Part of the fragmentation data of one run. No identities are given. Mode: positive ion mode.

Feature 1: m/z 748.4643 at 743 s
307.1187 = 0.9; 330.1009 = 0.5; 348.1943 = 0.8; 365.0844 = 0.7; 384.1357 = 0.8; 386.1948 = 0.6; 419.1733 = 0.6; 430.1724 = 0.5; 481.1591 = 0.7; 512.1257 = 0.5; 602.4139 = 0.9; 603.4029 = 0.7; 745.5036 = 0.7; 746.4686 = 0.8; 748.4594 = 100.0

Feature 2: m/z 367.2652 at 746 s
95.0619 = 24.1; 105.0342 = 55.8; 109.0490 = 21.4; 111.0483 = 30.8; 112.0573 = 19.2; 115.0538 = 42.0; 124.0760 = 35.3; 129.0709 = 17.9; 133.0838 = 34.4; 148.1015 = 18.8; 151.0378 = 22.3; 153.1057 = 19.2; 274.1161 = 18.3; 275.1951 = 21.9; 279.1060 = 20.5; 281.0685 = 20.1; 287.1037 = 29.5; 312.0816 = 20.5; 313.1411 = 18.3; 320.1816 = 20.1; 322.1591 = 22.8; 338.1014 = 23.7; 347.1734 = 30.8; 348.2482 = 100.0; 349.0816 = 19.7; 351.1308 = 61.6; 365.1606 = 42.4; 365.2256 = 53.6

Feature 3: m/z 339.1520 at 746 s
94.0582 = 2.7; 97.0755 = 2.3; 105.0648 = 2.6; 108.0621 = 2.5; 109.0787 = 4.9; 111.0781 = 2.2; 120.0397 = 2.6; 121.0276 = 2.2; 124.0684 = 2.2; 125.0711 = 6.4; 126.0467 = 2.4; 144.0683 = 2.3; 170.0312 = 2.5; 251.1275 = 2.4; 257.1488 = 2.5; 271.1348 = 2.7; 276.0449 = 2.4; 282.1194 = 2.6; 290.2074 = 2.5; 292.1222 = 2.7; 293.0913 = 2.7; 294.1013 = 7.7; 297.1412 = 81.1; 298.1516 = 6.3; 312.1045 = 2.6; 321.1447 = 2.4; 337.1839 = 11.3; 339.1530 = 100.0

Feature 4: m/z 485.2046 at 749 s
91.0469 = 17.0; 97.0318 = 8.6; 117.0588 = 9.3; 130.0625 = 14.2; 146.0522 = 10.7; 275.1409 = 13.1; 281.0564 = 14.9; 283.0913 = 14.5; 283.2003 = 9.1; 303.1360 = 11.2; 309.1289 = 20.1; 310.1235 = 11.5; 313.2682 = 28.5; 348.1451 = 9.1; 350.2038 = 9.1; 393.2217 = 13.5; 395.1591 = 9.3; 397.1747 = 100.0; 398.2145 = 12.4; 420.1848 = 16.4; 425.1668 = 17.1; 426.2942 = 13.3; 427.2976 = 13.1; 452.2061 = 9.6; 468.1767 = 65.0; 469.1587 = 22.4; 483.2837 = 46.3; 485.2060 = 26.2

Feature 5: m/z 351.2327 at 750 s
93.0582 = 22.3; 95.0027 = 25.9; 103.0601 = 26.4; 104.0727 = 26.9; 105.0255 = 27.5; 105.0671 = 23.3; 120.0440 = 22.3; 127.0768 = 28.5; 130.0575 = 40.4; 134.0636 = 29.5; 151.0937 = 74.1; 261.0272 = 28.5; 291.1944 = 27.5; 294.1858 = 44.0; 296.1487 = 30.6; 303.1109 = 34.2; 304.1840 = 22.3; 307.0960 = 42.0; 308.1193 = 21.8; 310.1519 = 21.8; 313.1494 = 24.9; 315.1779 = 22.8; 319.1669 = 25.4; 331.1642 = 22.3; 332.1306 = 43.5; 333.1604 = 30.6; 335.2425 = 25.9; 349.1783 = 100.0

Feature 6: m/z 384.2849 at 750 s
96.0807 = 13.2; 98.0572 = 10.2; 100.0708 = 12.8; 111.0780 = 22.1; 117.0849 = 100.0; 118.1053 = 13.7; 121.0280 = 12.5; 124.0683 = 10.0; 128.0507 = 11.6; 136.0540 = 10.0; 158.1148 = 10.9; 207.8002 = 10.2; 251.1691 = 11.8; 268.1284 = 21.4; 272.1594 = 15.0; 281.0843 = 12.1; 293.2083 = 10.2; 309.1083 = 18.5; 309.2166 = 18.9; 322.1802 = 10.9; 323.1988 = 12.5; 333.0450 = 11.6; 349.2253 = 19.1; 351.1148 = 21.9; 365.1396 = 13.2; 367.2678 = 90.2; 368.2777 = 50.3; 382.1689 = 68.8

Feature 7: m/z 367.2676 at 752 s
89.0525 = 28.2; 97.0687 = 32.7; 107.0705 = 28.2; 109.0610 = 26.9; 133.0773 = 28.2; 182.0968 = 30.8; 271.0782 = 43.6; 273.1105 = 23.1; 279.1846 = 28.2; 281.1763 = 32.7; 289.1700 = 23.1; 294.1162 = 24.4; 294.1936 = 26.9; 297.1992 = 27.6; 304.1279 = 33.4; 306.1477 = 44.2; 307.1289 = 36.6; 309.0890 = 34.0; 310.1126 = 75.0; 312.0606 = 25.6; 313.1202 = 50.7; 318.1205 = 42.3; 319.1078 = 43.6; 321.1301 = 33.4; 334.1281 = 25.6; 348.2113 = 38.5; 349.2789 = 26.3; 365.2130 = 100.0

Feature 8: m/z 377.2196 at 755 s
95.0790 = 7.5; 97.0646 = 4.1; 106.0695 = 2.5; 107.0765 = 3.1; 110.0727 = 1.8; 112.1051 = 1.7; 120.0734 = 2.3; 131.0417 = 1.9; 136.0733 = 2.0; 169.1041 = 1.9; 248.1083 = 2.0; 263.1302 = 1.9; 313.2071 = 1.7; 318.1451 = 1.8; 319.1383 = 2.6; 321.1378 = 3.5; 327.2068 = 2.2; 328.1126 = 1.9; 330.1354 = 2.2; 331.0835 = 2.9; 333.1706 = 2.0; 355.1390 = 1.9; 359.0974 = 2.3; 360.1373 = 1.9; 360.2468 = 2.0; 361.1764 = 1.9; 375.2181 = 5.1; 377.2210 = 100.0

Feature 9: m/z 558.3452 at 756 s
94.0621 = 27.9; 114.0600 = 25.9; 115.0356 = 23.9; 130.0606 = 23.9; 154.0688 = 24.4; 256.0987 = 25.4; 279.1805 = 30.3; 283.0828 = 25.4; 303.1586 = 32.8; 305.2540 = 24.4; 337.1676 = 25.4; 347.1653 = 44.8; 359.1325 = 24.9; 370.1810 = 23.9; 375.1985 = 29.9; 384.1654 = 24.4; 393.0516 = 24.4; 420.1145 = 26.9; 435.2485 = 23.4; 456.2317 = 34.3; 470.7639 = 23.9; 513.1988 = 30.3; 523.3105 = 98.5; 539.3757 = 33.3; 540.2171 = 37.8; 541.2532 = 32.3; 555.2753 = 29.9; 556.2618 = 100.0

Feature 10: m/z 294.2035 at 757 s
93.0703 = 12.2; 97.0272 = 20.4; 101.0601 = 21.4; 103.0477 = 11.4; 104.0427 = 10.3; 105.0331 = 10.8; 107.0757 = 13.0; 109.0946 = 8.5; 110.0563 = 15.3; 110.1166 = 11.4; 121.0970 = 11.1; 122.0859 = 13.5; 126.0872 = 8.7; 140.0623 = 11.9; 146.0559 = 7.9; 147.1051 = 13.0; 152.0652 = 13.2; 216.0731 = 10.3; 249.0929 = 6.6; 251.0680 = 9.0; 259.1086 = 6.6; 266.1325 = 9.5; 269.9771 = 6.3; 275.1164 = 7.7; 276.1957 = 100.0; 277.1891 = 30.9; 278.0936 = 11.1; 292.1772 = 24.3

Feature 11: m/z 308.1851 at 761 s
94.0618 = 3.6; 95.0489 = 4.4; 101.0544 = 100.0; 104.0506 = 3.7; 105.0723 = 4.8; 107.0470 = 70.5; 108.0468 = 10.5; 108.0966 = 4.8; 110.0668 = 7.5; 113.0206 = 3.6; 115.0539 = 5.9; 117.0893 = 4.0; 130.0587 = 3.4; 135.0377 = 3.8; 135.0948 = 6.7; 137.0602 = 3.5; 143.0685 = 4.3; 259.0731 = 4.3; 260.1761 = 4.9; 261.1957 = 4.5; 263.1056 = 3.8; 264.1255 = 5.3; 288.1648 = 13.3; 290.1447 = 8.7; 291.1151 = 21.2; 292.1762 = 4.5; 306.1204 = 6.8; 308.1853 = 55.4

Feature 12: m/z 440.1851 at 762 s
105.0672 = 33.0; 120.0596 = 11.6; 147.1086 = 13.0; 156.0421 = 12.1; 274.0861 = 14.5; 274.1773 = 16.9; 280.0991 = 27.7; 281.1069 = 16.7; 285.1830 = 15.4; 295.0989 = 14.5; 308.9818 = 11.6; 340.0971 = 17.6; 351.2298 = 14.5; 352.2566 = 13.4; 353.2498 = 28.1; 360.1255 = 11.9; 366.2249 = 13.6; 370.2922 = 40.0; 371.2667 = 19.6; 380.3079 = 13.4; 384.1207 = 11.6; 384.3000 = 11.6; 388.2734 = 42.2; 420.2257 = 13.8; 420.3382 = 13.0; 422.2808 = 14.9; 425.2160 = 12.5; 438.2833 = 100.0

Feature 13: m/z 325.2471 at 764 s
97.0734 = 22.6; 105.0879 = 25.3; 107.0561 = 58.4; 109.0854 = 29.4; 110.0832 = 22.6; 115.0498 = 34.4; 116.0508 = 24.0; 117.0723 = 35.7; 119.0855 = 49.3; 122.1375 = 22.6; 131.0681 = 24.4; 255.1536 = 25.3; 262.2094 = 22.6; 263.0640 = 21.7; 264.1292 = 28.1; 266.1571 = 45.3; 267.1407 = 35.3; 272.2045 = 100.0; 273.1977 = 72.9; 274.1928 = 64.7; 277.8688 = 24.9; 290.2096 = 75.1; 291.1898 = 68.3; 292.2169 = 30.8; 295.1176 = 24.4; 307.1902 = 38.0; 308.1734 = 30.8; 323.1663 = 63.8

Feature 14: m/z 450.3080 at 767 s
98.0939 = 4.6; 398.2887 = 1.5; 414.3340 = 67.1; 415.3390 = 14.1; 416.3388 = 2.3; 448.3068 = 3.1; 450.3117 = 100.0

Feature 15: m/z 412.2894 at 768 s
98.0898 = 25.7; 99.0956 = 20.2; 101.0595 = 12.9; 107.0925 = 16.2; 109.0821 = 17.4; 258.1001 = 14.7; 271.1508 = 14.4; 291.1411 = 16.2; 294.2069 = 17.4; 301.1428 = 16.8; 307.1357 = 19.9; 314.1445 = 30.6; 329.1255 = 21.1; 333.1638 = 14.4; 336.1433 = 14.7; 340.2534 = 17.4; 341.0679 = 14.1; 346.0841 = 16.2; 353.1579 = 22.9; 367.1729 = 17.7; 375.2659 = 16.2; 376.1657 = 27.2; 377.2429 = 24.5; 379.2390 = 14.4; 380.2891 = 35.8; 383.8640 = 22.3; 408.2463 = 13.8; 410.2979 = 100.0

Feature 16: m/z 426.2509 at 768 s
91.0496 = 0.9; 95.0765 = 1.3; 105.0600 = 1.1; 107.0878 = 2.6; 109.0996 = 2.3; 110.0603 = 1.2; 112.1068 = 0.7; 120.0889 = 0.7; 130.0748 = 0.7; 133.1018 = 2.7; 143.0782 = 1.6; 147.1164 = 0.7; 154.0458 = 1.2; 271.1944 = 0.8; 289.1254 = 0.7; 291.1660 = 0.8; 296.1490 = 0.8; 341.8849 = 0.7; 350.1027 = 1.1; 354.2188 = 0.8; 367.2884 = 0.7; 371.3324 = 0.6; 408.2816 = 0.9; 411.2197 = 0.8; 412.2093 = 1.2; 424.0929 = 0.7; 424.2409 = 1.9; 426.2540 = 100.0

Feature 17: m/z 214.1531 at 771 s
86.0903 = 5.9; 92.0510 = 12.4; 93.0605 = 8.4; 95.0807 = 12.6; 97.0671 = 12.4; 98.0468 = 10.6; 105.0326 = 12.9; 107.0303 = 2.7; 109.0592 = 10.2; 112.0732 = 100.0; 115.0624 = 7.4; 116.0685 = 15.3; 117.0662 = 11.1; 130.8591 = 2.2; 131.9809 = 2.7; 140.0658 = 7.7; 167.1169 = 9.7

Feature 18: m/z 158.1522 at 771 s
61.1433 = 5.8; 102.0397 = 70.3; 102.0871 = 100.0; 130.0559 = 18.1; 130.1956 = 11.6

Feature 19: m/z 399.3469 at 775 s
91.0498 = 1.9; 93.0653 = 2.0; 95.0815 = 1.9; 98.0942 = 68.9; 99.0957 = 8.3; 105.0670 = 5.2; 107.0828 = 4.5; 109.0989 = 5.2; 117.0669 = 2.1; 119.0832 = 3.9; 121.0982 = 3.5; 126.1250 = 16.4; 131.0817 = 4.7; 133.0986 = 8.3; 143.0830 = 3.3; 145.0989 = 7.0; 147.1142 = 7.0; 150.1261 = 4.3; 157.0995 = 9.9; 159.1152 = 9.3; 171.1155 = 2.5; 173.1313 = 1.8; 175.1137 = 2.3; 206.1937 = 1.9; 382.3094 = 7.0; 383.3134 = 2.8; 397.3284 = 8.2; 399.3459 = 100.0

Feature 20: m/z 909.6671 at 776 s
398.3400 = 65.8; 399.3427 = 100.0; 400.3463 = 40.8; 401.3485 = 4.7

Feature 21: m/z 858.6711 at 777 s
398.3405 = 81.7; 399.3441 = 100.0; 400.3499 = 20.8; 456.3633 = 2.4

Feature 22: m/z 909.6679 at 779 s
398.3400 = 70.4; 399.3430 = 100.0; 400.3470 = 41.5; 401.3514 = 4.7

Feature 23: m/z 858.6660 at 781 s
366.9929 = 2.2; 397.8317 = 2.1; 398.3409 = 100.0; 399.3442 = 76.5; 400.3492 = 20.1

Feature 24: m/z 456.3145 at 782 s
98.0848 = 22.5; 105.0654 = 26.0; 117.0915 = 27.7; 133.0981 = 24.9; 174.0887 = 30.6; 247.1407 = 26.6; 251.1016 = 22.5; 269.1030 = 23.1; 283.1754 = 74.0; 285.0734 = 23.1; 292.0830 = 23.1; 300.1236 = 24.3; 303.1846 = 24.9; 323.2009 = 43.9; 330.2003 = 23.7; 341.2017 = 31.8; 357.2357 = 23.7; 361.1352 = 23.1; 362.0934 = 22.5; 381.2628 = 31.8; 383.2255 = 22.5; 398.3346 = 100.0; 399.3109 = 25.4; 407.1613 = 22.5; 422.2651 = 23.7; 438.2655 = 22.5; 439.2989 = 22.0; 454.2414 = 26.6

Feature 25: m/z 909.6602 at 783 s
398.3398 = 74.7; 399.3434 = 100.0; 400.3454 = 40.3; 401.3487 = 3.4

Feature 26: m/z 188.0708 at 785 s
89.0353 = 8.3; 92.0396 = 5.8; 102.0425 = 100.0; 103.0457 = 8.1; 104.0513 = 4.0; 115.0400 = 7.2; 117.0600 = 26.0; 118.0678 = 3.2; 128.0473 = 14.7; 129.0483 = 8.4; 130.0070 = 2.7; 130.0618 = 5.3; 132.0471 = 4.4; 134.0503 = 4.2; 145.0551 = 5.0; 188.0712 = 6.0

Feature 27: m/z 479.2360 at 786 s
96.0105 = 8.1; 108.0941 = 12.6; 117.0669 = 7.7; 122.0870 = 8.9; 264.0762 = 8.6; 266.1091 = 68.7; 267.0942 = 13.8; 268.0918 = 9.5; 275.0217 = 7.9; 296.1422 = 7.9; 314.2002 = 40.1; 333.1991 = 8.6; 346.1802 = 9.8; 357.1268 = 8.9; 365.1628 = 20.0; 369.2354 = 23.3; 378.1113 = 8.6; 398.2038 = 17.7; 410.2660 = 16.3; 413.1305 = 9.3; 415.2414 = 100.0; 416.2541 = 30.6; 428.2816 = 14.2; 446.3041 = 17.0; 447.2767 = 8.2; 461.2263 = 10.3; 464.3123 = 9.6; 477.3011 = 52.5

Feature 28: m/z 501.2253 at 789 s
108.0743 = 2.3; 125.0607 = 2.2; 130.0322 = 2.0; 144.0793 = 2.3; 150.1080 = 1.9; 254.1373 = 1.9; 260.2487 = 2.0; 279.1614 = 3.4; 291.1262 = 2.7; 298.1269 = 2.2; 310.9615 = 2.2; 326.1131 = 2.3; 328.0938 = 2.5; 338.1136 = 2.4; 347.1984 = 1.9; 353.1088 = 2.3; 354.1805 = 4.7; 379.1802 = 2.1; 437.2199 = 38.6; 438.2487 = 3.0; 465.3032 = 2.1; 482.2126 = 2.7; 483.2012 = 4.5; 484.2370 = 2.0; 498.3603 = 3.6; 499.0316 = 3.4; 499.3909 = 3.0; 501.2214 = 100.0

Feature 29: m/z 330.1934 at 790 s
95.0816 = 2.7; 96.0749 = 3.7; 105.0660 = 2.5; 117.1140 = 1.2; 119.0845 = 1.3; 123.0771 = 1.8; 254.0916 = 1.5; 258.0779 = 1.2; 270.1139 = 1.6; 271.1302 = 2.2; 271.2102 = 1.1; 272.1236 = 2.6; 273.1321 = 1.7; 276.2321 = 9.7; 277.2296 = 3.8; 284.1371 = 2.9; 285.1430 = 3.8; 286.1422 = 3.1; 287.1489 = 2.3; 288.1464 = 1.8; 294.2513 = 4.6; 295.2497 = 1.3; 296.1076 = 1.2; 306.1825 = 1.1; 314.1654 = 28.1; 315.1675 = 9.8; 316.1662 = 2.8; 330.1919 = 100.0

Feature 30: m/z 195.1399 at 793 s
91.0475 = 41.7; 92.9846 = 21.3; 94.0517 = 11.1; 98.0042 = 39.8; 99.0912 = 48.1; 105.0684 = 59.3; 107.0811 = 100.0; 115.0503 = 46.3; 119.0978 = 13.9; 121.0742 = 72.2; 178.9523 = 46.3

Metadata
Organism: Bacteria (unidentified marine isolate)
Acquired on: micrOTOF-Q II
Preparation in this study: Cultures in A1 liquid medium extracted with ethyl acetate; reverse phase C18 LC-MS on micrOTOF-Q II, electrospray positive mode.
Method: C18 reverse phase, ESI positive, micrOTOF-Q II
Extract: ethyl acetate
Insecticidal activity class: C
Medium: A1 liquid medium
Material: bacterial culture extract
Data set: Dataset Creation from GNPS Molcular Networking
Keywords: Marine, Bacteria
